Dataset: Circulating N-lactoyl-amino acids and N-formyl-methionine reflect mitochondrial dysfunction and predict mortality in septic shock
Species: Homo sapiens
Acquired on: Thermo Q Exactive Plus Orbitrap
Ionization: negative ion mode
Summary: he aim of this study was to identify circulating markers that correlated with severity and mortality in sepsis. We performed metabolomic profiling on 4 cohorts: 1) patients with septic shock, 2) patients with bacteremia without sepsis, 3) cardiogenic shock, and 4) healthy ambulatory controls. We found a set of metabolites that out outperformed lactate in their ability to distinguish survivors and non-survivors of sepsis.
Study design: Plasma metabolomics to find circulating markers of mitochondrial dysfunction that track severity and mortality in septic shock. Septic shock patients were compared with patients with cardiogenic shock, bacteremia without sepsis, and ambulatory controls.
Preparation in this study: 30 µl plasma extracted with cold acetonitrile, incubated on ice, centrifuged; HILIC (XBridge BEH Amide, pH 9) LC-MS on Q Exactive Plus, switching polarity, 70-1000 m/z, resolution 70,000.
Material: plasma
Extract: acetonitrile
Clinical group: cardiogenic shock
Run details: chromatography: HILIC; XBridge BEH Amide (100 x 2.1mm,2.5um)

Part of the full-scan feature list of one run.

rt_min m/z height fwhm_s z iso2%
1.46 419.208 4.5e5 4 - -
1.46 155.062 4.0e5 5 - -
1.46 72.009 3.8e5 5 - -
1.46 295.228 3.3e5 5 - -
1.46 146.061 2.6e5 5 - -
1.46 86.025 2.4e5 106 - -
1.46 147.028 2.2e5 4 - -
1.46 173.987 2.1e5 5 - -
1.46 130.066 1.9e5 5 - -
1.46 291.125 1.7e5 4 - -
1.46 231.052 1.6e5 4 - -
1.46 206.997 1.3e5 5 - -
1.46 215.982 1.3e5 5 - -
1.46 110.036 1.2e5 5 - -
1.46 359.187 1.2e5 5 - -
1.46 272.231 1.1e5 6 - -
1.46 223.134 9.8e4 5 - -
1.46 319.228 8.5e4 5 - -
1.46 160.040 8.3e4 12 - -
1.46 176.072 8.0e4 14 - -
1.46 283.155 7.3e4 5 - -
1.46 230.013 5.7e4 5 - -
1.48 87.045 5.8e5 19 - -
1.48 329.176 3.2e5 6 - -
1.48 258.008 2.4e5 6 - -
1.48 852.614 2.4e5 7 1 28
1.48 155.874 2.3e5 5 - -
1.48 892.607 1.5e5 6 1 -
1.48 267.197 1.5e5 7 - -
1.48 103.004 1.1e5 14 - -
1.48 99.020 1.1e5 158 - -
1.48 269.140 9.3e4 7 - -
1.48 102.038 8.2e4 125 - -
1.48 291.027 6.5e4 89 - -
1.48 333.055 5.8e4 5 - -
1.48 165.019 5.4e4 8 - -
1.48 113.061 4.4e4 21 - -
1.50 142.051 5.8e5 7 - -
1.50 188.018 2.0e5 11 - -
1.50 826.596 1.4e5 8 - -
1.50 287.223 1.2e5 11 - -
1.50 93.400 1.1e5 5 - -
1.50 243.197 1.1e5 13 - -
1.50 181.992 1.0e5 6 - -
1.50 894.622 9.4e4 6 - -
1.50 291.197 9.0e4 6 - -
1.50 329.153 8.9e4 7 - -
1.50 149.133 7.5e4 5 - -
1.50 205.073 6.3e4 5 - -
1.50 257.176 6.2e4 5 - -
1.50 854.588 6.1e4 6 - -
1.50 229.181 5.7e4 12 - -
1.50 377.197 5.1e4 5 - -
1.52 222.992 6.0e5 9 - -
1.52 221.155 5.4e5 6 1 -
1.52 93.035 5.3e5 8 - -
1.52 473.364 4.7e5 6 1 -
1.52 573.453 3.5e5 8 1 -
1.52 212.075 3.3e5 113 - -
1.52 309.171 2.7e5 7 - -
1.52 331.192 2.4e5 7 - -
1.52 838.561 2.3e5 7 1 -
1.52 241.181 2.2e5 8 - -
1.52 191.108 1.7e5 11 - -
1.52 220.147 1.7e5 6 - -
1.52 577.485 1.7e5 8 - -
1.52 122.010 1.6e5 6 - -
1.52 431.317 1.6e5 13 - -
1.52 211.047 1.6e5 6 - -
1.52 576.472 1.5e5 8 - -
1.52 404.208 1.3e5 6 - -
1.52 851.595 1.3e5 7 - -
1.52 447.350 1.2e5 7 - -
1.52 446.219 1.1e5 4 - -
1.52 162.020 1.0e5 7 - -
1.52 203.997 1.0e5 9 - -
1.52 209.118 1.0e5 11 - -
1.52 179.031 9.9e4 6 - -
1.52 173.072 8.9e4 8 - -
1.52 847.559 8.5e4 5 - -
1.52 849.576 8.4e4 7 - -
1.52 93.512 8.0e4 5 - -
1.52 571.437 6.7e4 8 - -
1.52 227.166 6.5e4 9 - -
1.52 299.104 6.4e4 6 - -
1.52 312.255 5.8e4 6 - -
1.52 589.447 5.8e4 6 - -
1.52 407.208 5.5e4 6 - -
1.52 265.181 4.7e4 6 - -
1.52 493.390 3.8e4 6 - -
1.54 823.561 4.1e5 7 - -
1.54 774.545 4.0e5 5 1 -
1.54 595.495 3.8e5 9 1 -
1.54 790.536 3.4e5 5 1 -
1.54 772.529 2.5e5 6 1 -
1.54 825.578 2.5e5 8 - -
1.54 814.561 2.2e5 7 1 -
1.54 239.165 2.2e5 9 - -
1.54 788.523 2.2e5 5 1 -
1.54 827.596 1.9e5 11 1 -
1.54 591.463 1.8e5 7 1 -
1.54 443.317 1.4e5 7 - -
1.54 830.591 1.3e5 7 - -
1.54 517.390 1.2e5 7 - -
1.54 187.055 9.5e4 5 - -
1.54 152.986 9.1e4 9 - -
1.54 147.118 8.5e4 7 - -
1.54 368.281 8.5e4 5 - -
1.54 519.406 8.4e4 8 - -
1.54 521.422 7.1e4 5 - -
1.54 433.333 7.0e4 5 - -
1.54 545.421 7.0e4 7 - -
1.54 93.625 7.0e4 6 - -
1.54 471.348 6.2e4 7 - -
1.54 547.437 6.2e4 7 - -
1.54 219.114 5.9e4 5 - -
1.54 255.114 5.1e4 12 - -
1.54 195.033 5.0e4 11 - -
1.54 93.848 4.0e4 5 - -
1.56 429.301 3.2e5 6 - -
1.56 284.223 2.9e5 6 - -
1.56 342.265 2.7e5 5 - -
1.56 90.734 2.5e5 7 - -
1.56 135.056 2.3e5 11 - -
1.56 210.093 2.2e5 6 - -
1.56 726.545 1.5e5 5 - -
1.56 171.012 1.4e5 7 - -
1.56 802.564 1.0e5 6 1 -
1.56 178.087 1.0e5 9 - -
1.56 205.098 9.4e4 6 - -
1.56 324.068 9.3e4 5 - -
1.56 85.174 8.5e4 5 - -
1.56 425.255 8.3e4 6 - -
1.56 221.068 7.8e4 7 - -
1.56 419.317 6.1e4 5 - -
1.56 102.020 5.6e4 12 - -
1.56 90.732 5.3e4 6 - -
1.56 175.063 5.1e4 5 - -
1.56 263.115 5.0e4 14 - -
1.56 337.238 4.5e4 9 - -
1.56 491.375 4.1e4 5 - -
1.56 80.965 3.5e4 6 - -
1.58 742.540 5.7e5 6 1 -
1.58 225.008 3.9e5 6 - -
1.58 215.165 3.3e5 6 - -
1.58 180.103 1.8e5 5 - -
1.58 244.138 9.6e4 5 - -
1.58 79.957 8.1e4 11 - -
1.58 239.033 7.8e4 5 - -
1.58 467.375 5.7e4 5 - -
1.59 167.108 3.9e5 12 - -
1.59 537.416 2.8e5 6 1 -
1.59 227.997 2.6e5 6 - -
1.59 345.088 2.6e5 6 - -
1.59 227.041 1.3e5 5 - -
1.59 790.563 1.1e5 6 1 -
1.59 167.035 9.5e4 7 - -
1.59 455.248 9.2e4 6 - -
1.59 315.254 8.9e4 5 - -
1.59 217.110 6.8e4 6 - -
1.59 445.190 6.5e4 8 - -
1.59 828.597 5.7e4 13 - -
1.59 479.211 5.5e4 5 - -
1.59 95.014 4.9e4 8 - -
1.59 463.344 4.8e4 6 - -
1.59 489.359 4.8e4 11 - -
1.59 129.002 4.7e4 6 - -
1.59 805.580 3.5e4 7 - -
1.59 115.051 2.9e4 97 - -
1.61 107.050 5.3e5 6 - -
1.61 84.951 5.1e5 6 - -
1.61 221.082 4.6e5 5 - -
1.61 857.519 4.4e5 4 1 -
1.61 507.273 3.8e5 4 - -
1.61 861.550 3.8e5 4 1 -
1.61 163.040 3.7e5 5 - -
1.61 253.145 3.1e5 4 - -
1.61 281.620 3.0e5 5 2 -
1.61 833.519 2.9e5 4 1 -
1.61 326.084 2.7e5 5 - -
1.61 883.534 2.7e5 4 - -
1.61 121.102 2.6e5 5 - -
1.61 483.273 2.3e5 4 - -
1.61 163.077 2.1e5 11 - -
1.61 201.150 2.0e5 5 - -
1.61 233.067 2.0e5 7 - -
1.61 562.252 1.9e5 5 1 -
1.61 155.108 1.8e5 8 - -
1.61 183.103 1.6e5 8 - -
1.61 128.035 1.1e5 18 - -
1.61 313.239 8.9e4 7 - -
1.61 416.231 8.7e4 5 - -
1.61 224.971 8.2e4 11 - -
1.61 327.218 8.0e4 4 - -
1.61 208.976 7.4e4 5 - -
1.61 311.223 6.6e4 6 - -
1.61 211.097 6.4e4 15 - -
1.61 134.061 6.0e4 8 - -
1.61 267.091 5.7e4 70 - -
1.61 249.082 5.6e4 6 - -
1.61 125.900 5.5e4 6 - -
1.61 201.113 5.0e4 14 - -
1.61 325.202 4.7e4 5 - -
1.61 217.062 4.6e4 13 - -
1.61 169.087 4.5e4 14 - -
1.61 153.092 3.0e4 8 - -
1.61 171.066 2.9e4 7 - -
1.63 85.005 5.9e5 12 - -
1.63 498.290 5.5e5 5 1 -
1.63 761.581 5.1e5 6 1 11
1.63 759.566 4.4e5 6 1 -
1.63 202.051 4.0e5 5 - -
1.63 136.892 1.9e5 5 - -
1.63 173.118 1.7e5 9 - -
1.63 211.134 1.6e5 5 - -
1.63 205.062 1.5e5 5 - -
1.63 156.013 1.4e5 121 - -
1.63 733.551 1.4e5 5 1 -
1.63 297.066 1.3e5 5 - -
1.63 787.597 1.2e5 6 1 -
1.63 138.056 1.1e5 11 - -
1.63 269.094 1.0e5 5 - -
1.63 137.083 8.7e4 5 - -
1.63 199.134 8.7e4 9 - -
1.63 744.567 8.2e4 5 - -
1.63 461.368 7.9e4 5 - -
1.63 747.567 5.9e4 5 - -
1.63 233.155 4.7e4 62 - -
1.63 132.020 3.9e4 114 - -
1.63 171.020 3.7e4 41 - -
1.63 329.234 3.5e4 6 - -
1.65 207.089 3.4e5 7 - -
1.65 85.030 2.4e5 17 - -
1.65 102.064 2.3e5 26 - -
1.65 207.066 1.8e5 6 - -
1.65 179.094 1.4e5 7 - -
1.65 258.008 1.3e5 12 - -
1.65 439.374 9.0e4 5 - -
1.65 423.239 6.8e4 6 - -
1.65 389.079 5.9e4 5 - -
1.65 869.674 5.6e4 18 - -
1.65 92.026 5.2e4 24 - -
1.65 886.617 4.7e4 5 - -
1.65 222.114 3.9e4 5 - -
1.65 219.078 3.9e4 14 - -
1.65 360.062 3.1e4 8 - -
1.65 118.005 3.0e4 90 - -
1.67 177.040 5.7e5 11 - -
1.67 159.103 3.9e5 7 - -
1.67 329.115 3.1e5 6 1 -
1.67 211.059 2.4e5 6 - -
1.67 538.352 1.8e5 5 1 -
1.67 819.552 1.0e5 5 1 -
1.67 247.083 9.9e4 6 - -
1.67 263.129 9.4e4 5 - -
1.67 821.566 6.3e4 12 - -
1.67 197.082 5.0e4 17 - -
1.67 117.071 4.1e4 18 - -
1.67 123.009 2.4e4 20 - -
1.69 626.346 1.8e5 6 - -
1.69 652.420 1.1e5 6 1 -
1.69 178.051 1.0e5 15 - -
1.69 584.358 9.6e4 7 - -
1.69 628.362 8.9e4 6 1 -
1.69 464.315 7.4e4 5 - -
1.69 672.389 6.7e4 5 - -
1.69 297.125 5.8e4 7 - -
1.69 608.393 5.5e4 6 - -
1.69 142.095 4.2e4 15 - -
1.71 98.025 4.6e5 193 - -
1.71 585.331 3.6e5 5 1 -
1.71 583.337 3.1e5 6 1 -
1.71 585.353 2.6e5 6 1 43
1.71 650.404 1.4e5 6 1 -
1.71 605.322 1.2e5 7 - -
1.71 528.309 1.1e5 5 - -
1.71 508.339 1.0e5 7 - -
1.71 401.302 9.5e4 4 - -
1.71 161.914 9.3e4 12 - -
1.71 253.135 5.2e4 7 - -
1.71 124.004 2.9e4 6 - -
1.71 160.025 2.9e4 7 - -
1.71 239.129 2.7e4 18 - -
1.73 568.362 4.6e5 6 1 -
1.73 581.321 4.5e5 6 1 -
1.73 526.295 2.6e5 6 1 -
1.73 504.309 1.8e5 6 1 -
1.73 648.388 1.7e5 7 1 -
1.73 506.324 1.5e5 6 - -
1.73 566.347 1.3e5 7 1 -
1.73 566.384 1.2e5 5 - -
1.73 600.331 1.0e5 5 - -
1.73 436.284 1.0e5 5 - -
1.73 551.348 5.9e4 5 - -
1.73 129.046 5.9e4 13 - -
1.73 435.251 4.0e4 5 - -
1.73 286.079 3.7e4 8 - -
1.73 369.099 3.6e4 11 - -
1.73 110.976 3.4e4 8 - -
1.73 98.976 2.7e4 8 - -
1.75 540.331 6.0e5 6 1 9
1.75 556.326 5.7e5 7 - -
1.75 624.388 5.0e5 7 1 -
1.75 328.162 1.8e5 7 2 -
1.75 502.295 1.7e5 6 - -
1.75 503.298 1.4e5 5 - -
1.75 576.331 1.3e5 5 1 -
1.75 530.302 1.2e5 6 - -
1.75 409.236 1.2e5 7 - -
1.75 564.331 1.0e5 6 - -
1.75 449.255 8.7e4 5 - -
1.75 138.589 6.1e4 5 - -
1.75 129.067 4.9e4 13 - -
1.75 78.959 4.7e4 7 - -
1.75 130.095 3.4e4 13 - -
1.75 144.067 3.3e4 25 - -
1.75 243.899 2.9e4 7 - -
1.75 143.991 2.8e4 20 - -
1.75 108.046 2.7e4 11 - -
1.77 552.331 4.8e5 7 1 -
1.77 512.269 3.5e5 7 1 -
1.77 129.104 3.0e5 13 - -
1.77 256.629 1.7e5 7 2 -
1.77 540.365 1.1e5 7 - -
1.77 535.315 8.7e4 6 - -
1.77 128.072 4.9e4 17 - -
1.77 354.225 4.1e4 11 - -
1.77 191.056 3.4e4 9 - -
1.77 262.070 3.4e4 31 - -
1.77 164.986 3.2e4 8 - -
1.77 127.897 2.8e4 8 - -
1.77 426.214 2.6e4 9 - -
1.77 560.348 2.6e4 5 - -
1.79 129.052 3.7e5 6 - -
1.79 129.007 3.1e5 7 - -
1.79 129.039 8.8e4 8 - -
1.79 162.940 4.3e4 12 - -
1.79 126.031 2.9e4 28 - -
1.81 141.092 3.4e5 15 - -
1.81 129.072 6.8e4 14 - -
1.81 214.033 6.2e4 13 - -
1.81 263.023 5.7e4 12 - -
1.81 498.263 5.6e4 6 - -
1.81 374.078 5.6e4 14 - -
1.81 223.065 3.0e4 7 - -
1.81 180.055 2.7e4 6 - -
1.83 95.025 2.0e5 126 - -
1.83 526.315 1.4e5 6 1 -
1.83 129.031 1.4e5 11 - -
1.83 886.553 1.3e5 7 - -
1.83 122.025 7.6e4 69 - -
1.83 733.550 5.6e4 7 - -
1.83 857.519 5.6e4 6 - -
1.83 153.019 5.0e4 12 - -
1.83 220.010 4.6e4 16 - -
1.83 209.092 4.3e4 6 - -
1.83 415.105 4.3e4 8 - -
1.83 169.018 3.4e4 11 - -
1.83 744.565 3.3e4 18 - -
1.83 343.995 2.8e4 15 - -
1.83 122.072 2.8e4 13 - -
1.83 160.106 2.7e4 17 - -
1.83 425.124 2.6e4 8 - -
1.83 95.953 2.6e4 12 - -
1.83 219.125 2.5e4 16 - -
1.83 82.030 2.4e4 13 - -
1.85 394.056 3.0e5 8 1 -
1.85 172.088 6.6e4 17 - -
1.85 169.048 4.4e4 6 - -
1.85 358.083 4.4e4 14 - -
1.85 257.070 3.7e4 11 - -
1.85 398.124 3.1e4 10 - -
1.85 251.097 3.1e4 15 - -
1.85 223.985 3.0e4 11 - -
1.85 209.074 3.0e4 5 - -
1.85 355.108 2.9e4 10 - -
1.85 150.002 2.8e4 20 - -
1.85 249.082 2.7e4 8 - -
1.87 134.007 3.9e5 15 1 -
1.87 117.030 2.9e5 11 - -
1.87 133.992 2.9e5 11 - -
1.87 136.892 2.0e5 16 - -
1.87 113.024 1.7e5 15 - -
1.87 265.076 1.0e5 17 - -
1.87 163.063 6.5e4 11 - -
1.87 125.900 5.2e4 20 - -
1.87 247.066 4.0e4 9 - -
1.87 268.997 3.7e4 7 - -
1.87 101.981 3.6e4 13 - -
1.87 833.519 3.5e4 5 - -
1.87 450.262 3.4e4 12 - -
1.87 439.374 3.0e4 6 - -
1.87 235.120 2.6e4 7 - -
1.89 281.108 1.8e5 16 - -
1.89 222.992 1.2e5 13 - -
1.89 331.061 1.2e5 11 - -
1.89 130.066 9.4e4 12 - -
1.89 164.035 8.6e4 13 - -
1.89 179.995 6.0e4 15 - -
1.89 113.097 5.9e4 16 - -
